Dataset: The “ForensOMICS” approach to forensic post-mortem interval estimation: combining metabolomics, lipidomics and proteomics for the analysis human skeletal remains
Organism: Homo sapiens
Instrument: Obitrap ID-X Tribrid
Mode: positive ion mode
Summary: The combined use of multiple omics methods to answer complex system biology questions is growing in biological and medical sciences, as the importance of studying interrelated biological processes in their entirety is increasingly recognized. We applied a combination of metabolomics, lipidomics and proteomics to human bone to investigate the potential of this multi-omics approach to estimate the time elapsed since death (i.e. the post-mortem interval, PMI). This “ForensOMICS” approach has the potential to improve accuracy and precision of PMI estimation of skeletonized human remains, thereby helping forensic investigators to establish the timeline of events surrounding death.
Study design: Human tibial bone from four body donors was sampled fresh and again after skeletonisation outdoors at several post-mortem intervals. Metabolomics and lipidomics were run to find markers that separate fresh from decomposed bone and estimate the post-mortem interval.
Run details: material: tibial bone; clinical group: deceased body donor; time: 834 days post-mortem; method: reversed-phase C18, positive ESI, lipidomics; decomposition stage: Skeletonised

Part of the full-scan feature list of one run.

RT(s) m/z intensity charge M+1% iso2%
676 778.533 3.4e5 1 71 -
676 848.778 3.1e5 - - -
676 868.865 2.3e5 1 60 -
678 880.718 9.2e5 1 58 22
678 694.708 6.1e5 1 46 -
678 902.127 5.7e5 - - -
678 806.701 4.7e5 1 71 -
678 897.765 4.3e5 - - -
678 896.760 4.3e5 - - -
678 898.771 4.0e5 1 55 -
678 869.754 4.0e5 - - -
678 806.561 3.9e5 1 65 -
678 829.777 3.7e5 1 29 -
678 924.784 3.7e5 1 74 39
678 923.774 3.6e5 - - -
678 908.748 3.5e5 - - -
678 946.155 3.4e5 - - -
678 895.757 3.3e5 - - -
678 1193.100 2.7e5 1 72 -
678 705.609 2.6e5 1 68 -
678 510.034 2.4e5 - - -
678 467.415 2.2e5 - - -
678 674.503 2.2e5 - - -
678 598.490 2.1e5 - - -
678 379.362 2.0e5 - - -
678 924.642 1.9e5 - - -
678 891.820 1.9e5 - - -
678 789.614 1.9e5 - - -
678 679.593 4.6e5 1 57 -
678 598.086 3.0e5 - - -
678 487.361 2.4e5 - - -
679 612.762 2.6e5 - - -
680 776.750 2.0e5 - - -
680 950.801 4.6e5 1 50 -
680 968.167 1.9e5 - - -
681 922.773 4.4e5 - - -
683 671.635 5.9e5 1 49 -
683 716.692 4.3e5 1 45 -
683 810.734 3.1e5 1 55 -
683 782.760 2.8e5 1 56 -
683 948.787 2.7e5 1 75 -
683 828.744 2.4e5 1 69 -
683 852.756 2.4e5 - - -
683 949.862 2.1e5 - - -
685 829.707 4.5e5 1 77 -
685 757.671 3.6e5 1 50 -
685 738.734 2.7e5 1 46 -
685 834.879 2.3e5 1 64 -
685 756.724 1.9e5 - - -
686 880.718 9.4e5 1 54 20
686 808.864 7.3e5 1 73 30
686 908.749 6.4e5 1 71 17
686 840.832 4.9e5 1 76 -
686 976.818 2.4e5 - - -
686 885.672 1.8e5 - - -
686 795.726 7.4e5 1 32 -
686 740.677 6.0e5 1 48 -
687 752.750 4.2e5 1 50 -
687 771.648 2.7e5 1 73 -
687 895.814 1.9e5 - - -
688 866.780 3.0e5 1 55 -
688 797.663 5.5e5 1 52 -
689 946.843 9.6e5 1 67 -
689 897.754 2.2e5 - - -
690 919.815 7.0e5 - - -
690 794.645 2.8e5 - - -
690 525.044 2.2e5 - - -
690 741.797 1.9e5 - - -
692 918.812 9.4e5 - - -
692 780.833 6.1e5 1 66 20
692 822.746 3.8e5 - - -
692 823.679 7.4e5 1 71 23
692 548.728 5.9e5 - - -
692 810.843 5.7e5 1 62 21
692 806.848 3.2e5 1 63 -
692 665.798 2.9e5 - - -
692 788.713 2.7e5 1 75 -
692 859.104 1.8e5 - - -
692 795.648 1.8e5 - - -
693 874.777 5.9e5 - - -
693 850.698 3.0e5 - - -
694 771.687 3.0e5 1 52 -
694 849.694 4.6e5 - - -
694 651.791 1.8e5 - - -
696 684.630 4.8e5 1 49 -
696 754.693 2.7e5 - - -
696 369.353 2.3e5 - - -
698 901.726 5.9e5 - - -
698 875.710 5.2e5 - - -
698 536.404 2.6e5 - - -
698 749.542 1.9e5 - - -
700 902.730 3.3e5 1 41 -
700 487.362 2.0e5 - - -
700 752.750 3.6e5 1 43 -
700 876.714 2.9e5 - - -
700 670.709 2.5e5 1 49 -
700 588.551 2.4e5 - - -
701 675.663 6.2e5 1 48 -
701 708.724 4.3e5 - - -
701 733.552 3.9e5 - - -
701 781.712 3.5e5 - - -
701 835.620 2.3e5 - - -
701 729.593 2.1e5 - - -
701 627.103 2.1e5 - - -
701 920.771 1.9e5 1 87 -
702 892.833 7.2e5 1 76 -
703 808.738 5.9e5 1 59 19
703 782.722 2.5e5 - - -
703 834.754 8.3e5 1 45 18
703 920.864 5.8e5 1 57 -
703 780.709 5.7e5 - - -
703 562.535 5.1e5 1 54 -
703 367.337 2.6e5 - - -
703 870.879 2.4e5 1 61 -
703 792.781 2.1e5 1 51 -
703 392.338 2.0e5 - - -
703 748.755 1.8e5 - - -
703 909.623 1.8e5 - - -
704 866.817 4.0e5 1 65 -
704 875.791 2.5e5 - - -
704 861.773 3.6e5 - - -
705 926.804 9.1e5 1 46 -
705 952.817 8.4e5 1 61 21
705 832.739 8.2e5 1 58 -
705 929.742 1.8e5 1 61 -
707 728.659 8.9e5 1 50 17
707 950.804 6.1e5 1 74 -
707 978.834 4.7e5 1 67 -
707 705.583 2.3e5 1 50 -
707 733.640 1.9e5 - - -
707 860.769 5.6e5 - - -
707 796.608 4.4e5 1 59 -
707 627.437 2.3e5 3 66 -
708 859.758 4.1e5 - - -
708 554.060 4.0e5 - - -
708 882.734 3.9e5 1 89 -
708 686.645 3.5e5 1 51 -
708 684.630 2.9e5 1 45 -
708 910.765 2.9e5 1 68 -
708 886.785 5.7e5 1 52 -
709 658.614 2.9e5 1 55 -
709 707.625 3.7e5 1 68 -
709 912.798 2.2e5 1 85 -
710 858.755 6.8e5 - - -
710 813.753 2.9e5 - - -
711 884.771 3.1e5 1 70 -
712 812.750 5.7e5 - - -
712 864.801 5.5e5 1 56 -
712 565.546 2.4e5 - - -
712 602.945 1.9e5 - - -
713 636.781 3.5e5 - - -
713 866.600 2.0e5 - - -
713 852.793 2.5e5 1 78 -
715 841.668 4.9e5 - - -
715 651.791 2.5e5 - - -
715 504.703 1.9e5 - - -
716 799.679 8.1e5 1 51 22
716 842.848 6.3e5 1 65 22
716 773.664 2.3e5 1 59 -
716 859.104 2.0e5 - - -
716 920.827 2.6e5 - - -
716 922.841 2.1e5 - - -
716 948.859 2.0e5 1 65 -
717 797.645 5.6e5 1 38 -
717 842.672 2.3e5 1 43 -
717 448.841 1.8e5 - - -
719 889.805 2.8e5 1 48 -
719 867.684 5.2e5 1 53 34
719 808.864 3.8e5 - - -
720 509.700 2.4e5 - - -
721 809.867 2.2e5 - - -
721 534.388 3.1e5 - - -
721 872.671 2.3e5 - - -
722 893.700 6.9e5 1 45 31
722 914.816 6.2e5 - - -
723 915.820 3.9e5 - - -
724 945.652 2.6e5 - - -
725 919.715 4.2e5 1 48 -
725 627.437 2.1e5 - - -
725 601.472 9.8e5 1 23 -
725 782.724 9.5e5 1 52 -
725 992.747 8.4e5 - - -
725 1080.799 7.9e5 1 58 14
725 1168.851 6.9e5 - - -
725 772.616 6.7e5 - - -
725 858.603 6.3e5 - - -
725 905.697 5.8e5 1 21 -
725 902.128 5.6e5 - - -
725 728.590 5.5e5 - - -
725 820.600 5.4e5 - - -
725 1140.820 5.1e5 - - -
725 791.594 4.9e5 - - -
725 1052.767 4.5e5 1 77 -
725 832.636 4.3e5 1 53 -
725 940.831 4.0e5 1 59 -
725 760.579 3.8e5 1 38 -
725 732.600 3.8e5 1 41 -
725 835.621 3.5e5 - - -
725 817.646 3.3e5 - - -
725 422.349 3.2e5 - - -
